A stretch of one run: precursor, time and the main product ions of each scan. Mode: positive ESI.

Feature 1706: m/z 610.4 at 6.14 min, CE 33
MAJOR: m/z 355.2, 592.4, 591.5, 335.4, 313.4, 574.7
MODERATE: m/z 573.7, 336.4, 314.4, 267.1, 261.2
MINOR: m/z 285.0, 281.1, 593.5, 575.7, 221.2, 371.1, 337.6, 262.3, 243.2, 356.3, 576.9, 298.9, 269.1

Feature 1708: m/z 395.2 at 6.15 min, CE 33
MAJOR: m/z 153.0
MODERATE: m/z 265.0
MINOR: m/z 264.3, 152.1

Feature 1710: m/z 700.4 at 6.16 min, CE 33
MAJOR: m/z 683.4
MINOR: m/z 429.3, 681.6, 357.4

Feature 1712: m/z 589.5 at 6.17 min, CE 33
MAJOR: m/z 529.5, 530.5
MINOR: m/z 513.4, 531.5, 485.4

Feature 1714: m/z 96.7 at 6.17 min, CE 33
MAJOR: m/z 95.9, 96.9

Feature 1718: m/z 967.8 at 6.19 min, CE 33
MAJOR: m/z 683.5, 687.5
MODERATE: m/z 684.6, 688.5
MINOR: m/z 805.7, 521.5, 806.8, 525.6, 405.4, 522.6

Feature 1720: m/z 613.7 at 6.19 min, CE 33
MAJOR: m/z 357.3, 577.6, 314.3
MODERATE: m/z 313.4, 595.6, 335.4, 339.3, 315.3, 301.3, 338.3, 337.5, 355.2, 358.4
MINOR: m/z 578.8, 267.2, 596.8, 316.4, 269.1, 336.2, 311.3, 302.3

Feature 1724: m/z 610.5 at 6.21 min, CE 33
MAJOR: m/z 313.4, 575.7, 592.6, 337.4, 574.7
MODERATE: m/z 593.7, 336.3, 314.4, 335.3, 591.9
MINOR: m/z 355.1, 261.3, 263.4, 262.4, 573.8, 331.1, 267.1

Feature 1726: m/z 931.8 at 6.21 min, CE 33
MAJOR: m/z 653.5, 681.6
MODERATE: m/z 654.5, 682.6
MINOR: m/z 769.7, 491.5, 770.8, 519.4, 405.3

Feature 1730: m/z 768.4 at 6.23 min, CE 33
MAJOR: m/z 589.6
MODERATE: m/z 571.7
MINOR: m/z 337.4, 309.3, 733.5, 311.3, 335.4

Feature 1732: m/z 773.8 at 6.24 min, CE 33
MAJOR: m/z 493.5, 521.5
MODERATE: m/z 519.5, 495.5, 494.5, 522.5
MINOR: m/z 520.7, 496.6

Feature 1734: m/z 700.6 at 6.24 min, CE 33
MAJOR: m/z 683.4
MINOR: m/z 429.4, 357.5

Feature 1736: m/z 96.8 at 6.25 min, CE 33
MAJOR: m/z 96.9
MINOR: m/z 94.9

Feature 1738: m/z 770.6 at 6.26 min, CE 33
MAJOR: m/z 589.7, 590.7
MODERATE: m/z 571.6, 572.6
MINOR: m/z 337.5, 733.6, 463.5, 335.4, 309.4, 734.7, 311.5, 519.6

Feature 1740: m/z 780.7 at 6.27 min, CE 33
MAJOR: m/z 763.5, 521.6, 743.8, 745.9, 523.5, 520.5, 500.5, 602.2, 535.6, 518.6, 761.7, 762.5, 482.6, 509.6, 539.9
MODERATE: m/z 405.3, 502.4, 591.7, 522.7, 684.1, 425.3, 680.0, 722.8, 747.2, 498.5, 369.5, 735.3, 764.5, 598.8, 507.9, 596.7, 331.4, 744.7, 575.8, 387.3, 769.2

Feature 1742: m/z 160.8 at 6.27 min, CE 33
MAJOR: m/z 128.9
MODERATE: m/z 143.0
MINOR: m/z 144.0, 161.1, 127.9, 142.0, 116.9, 107.0

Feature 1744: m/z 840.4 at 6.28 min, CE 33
MAJOR: m/z 489.6, 529.6, 613.7, 633.6
MODERATE: m/z 335.2, 518.5, 517.6, 614.7, 771.4, 673.8, 471.6, 579.6, 821.6, 651.4, 615.8, 697.0, 565.6, 662.4, 655.3, 583.5, 507.5, 478.4
MINOR: m/z 545.6, 822.6, 601.6, 397.4, 505.5, 443.5, 597.4, 499.6, 561.6, 804.1, 506.4, 379.6, 805.9, 475.5

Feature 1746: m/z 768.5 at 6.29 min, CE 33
MAJOR: m/z 589.7, 571.6
MODERATE: m/z 335.5
MINOR: m/z 311.5, 733.7, 337.5

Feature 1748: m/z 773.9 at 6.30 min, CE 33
MAJOR: m/z 495.5, 519.4
MODERATE: m/z 496.6, 493.5, 520.5
MINOR: m/z 521.5, 494.7, 491.5, 522.6

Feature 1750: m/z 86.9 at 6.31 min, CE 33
MAJOR: m/z 86.8
MINOR: m/z 68.9, 57.0, 58.9

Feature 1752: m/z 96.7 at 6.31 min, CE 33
MAJOR: m/z 95.9, 96.9

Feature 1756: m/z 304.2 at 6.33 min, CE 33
MAJOR: m/z 286.8
MODERATE: m/z 199.0, 286.2
MINOR: m/z 271.0, 271.9

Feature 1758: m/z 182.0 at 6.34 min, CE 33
MAJOR: m/z 149.8, 134.0
MODERATE: m/z 167.7, 149.0, 133.0, 135.1, 163.0
MINOR: m/z 164.0, 136.1, 165.0

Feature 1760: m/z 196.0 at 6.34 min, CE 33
MAJOR: m/z 163.9
MODERATE: m/z 163.2
MINOR: m/z 181.6, 177.1, 178.0

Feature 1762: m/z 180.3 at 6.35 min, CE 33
MAJOR: m/z 162.9, 134.0, 132.9
MODERATE: m/z 135.1, 147.9, 161.9, 132.0
MINOR: m/z 161.0, 165.8, 147.0, 149.0, 150.9, 152.0, 180.1, 137.0

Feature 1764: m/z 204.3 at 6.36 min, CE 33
MAJOR: m/z 186.0, 184.9
MODERATE: m/z 186.9, 169.1
MINOR: m/z 168.1, 172.0

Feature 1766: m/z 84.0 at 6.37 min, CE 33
MAJOR: m/z 83.9
MINOR: m/z 54.9

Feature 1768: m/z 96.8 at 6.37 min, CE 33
MAJOR: m/z 96.9, 95.8

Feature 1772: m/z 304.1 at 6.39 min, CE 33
MAJOR: m/z 286.9
MODERATE: m/z 199.1
MINOR: m/z 285.7, 272.0, 270.9

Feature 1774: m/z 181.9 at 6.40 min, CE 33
MAJOR: m/z 149.8, 134.1, 133.1
MODERATE: m/z 167.7, 135.1, 149.0, 163.1
MINOR: m/z 164.0, 136.1, 164.9

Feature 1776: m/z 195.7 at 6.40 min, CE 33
MAJOR: m/z 163.9
MINOR: m/z 181.7, 177.1

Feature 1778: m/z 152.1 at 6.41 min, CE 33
MAJOR: m/z 134.9, 123.0
MODERATE: m/z 134.3, 124.1
MINOR: m/z 152.1, 132.9, 108.7

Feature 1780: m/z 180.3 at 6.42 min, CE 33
MAJOR: m/z 134.0, 133.0, 163.0
MODERATE: m/z 135.0, 162.2, 132.1, 147.9
MINOR: m/z 161.1, 151.0, 152.1, 180.1, 165.7, 149.0, 147.0, 145.0

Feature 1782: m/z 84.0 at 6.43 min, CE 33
MAJOR: m/z 83.9

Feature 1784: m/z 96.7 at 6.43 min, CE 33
MAJOR: m/z 96.9
MINOR: m/z 69.0

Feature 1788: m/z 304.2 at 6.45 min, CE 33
MAJOR: m/z 286.8
MODERATE: m/z 199.1
MINOR: m/z 286.1, 272.1

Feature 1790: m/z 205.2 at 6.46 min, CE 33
MAJOR: m/z 187.0, 186.1
MODERATE: m/z 170.0
MINOR: m/z 149.0, 169.2, 188.0, 173.9, 158.8

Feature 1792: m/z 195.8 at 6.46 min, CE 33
MAJOR: m/z 163.8
MINOR: m/z 181.6, 177.1

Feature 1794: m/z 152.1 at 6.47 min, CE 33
MAJOR: m/z 135.0, 123.0
MODERATE: m/z 124.0
MINOR: m/z 152.1, 133.0

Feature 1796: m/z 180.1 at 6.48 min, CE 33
MAJOR: m/z 163.0, 133.0, 134.0
MODERATE: m/z 132.0, 162.2, 135.1
MINOR: m/z 147.9, 161.1, 150.9, 147.0, 104.9, 152.0, 180.1

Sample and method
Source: Nicotiana tabacum
Material: leaf
Method: LC-MS positive ion mode, Thermo LTQ
Strain: White Burley
Study: M-CMV infected Nicotiana tabacum
